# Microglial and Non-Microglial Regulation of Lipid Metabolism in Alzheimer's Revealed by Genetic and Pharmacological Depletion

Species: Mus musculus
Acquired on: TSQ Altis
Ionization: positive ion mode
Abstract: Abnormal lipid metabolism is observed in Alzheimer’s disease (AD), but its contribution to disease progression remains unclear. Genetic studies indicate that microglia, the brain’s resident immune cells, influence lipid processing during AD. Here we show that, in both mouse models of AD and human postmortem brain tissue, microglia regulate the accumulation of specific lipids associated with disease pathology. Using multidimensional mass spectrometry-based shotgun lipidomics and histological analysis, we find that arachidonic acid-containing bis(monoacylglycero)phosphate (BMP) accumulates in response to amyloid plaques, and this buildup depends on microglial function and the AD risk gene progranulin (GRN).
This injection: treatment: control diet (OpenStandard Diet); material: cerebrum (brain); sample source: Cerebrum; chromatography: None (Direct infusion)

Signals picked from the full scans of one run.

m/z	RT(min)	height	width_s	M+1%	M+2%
718.9	0.07	1.2e5	7	-	-
519.7	0.09	6.5e5	4	-	-
669.1	0.11	3.8e5	6	-	-
490.5	0.11	3.1e5	10	-	-
636.5	0.11	1.7e5	4	-	-
688.5	0.11	1.0e5	7	-	-
493.5	0.12	4.2e5	4	-	-
647.1	0.12	3.2e5	4	-	-
655.3	0.14	3.9e5	4	-	-
544.6	0.16	2.4e5	6	-	-
520.0	0.17	6.1e5	6	-	-
663.1	0.17	4.0e5	11	-	-
545.7	0.17	1.9e5	6	-	-
591.5	0.21	4.2e5	4	-	-
593.3	0.21	2.8e5	5	-	-
625.0	0.22	6.7e5	7	-	-
743.5	0.26	9.8e4	6	-	-
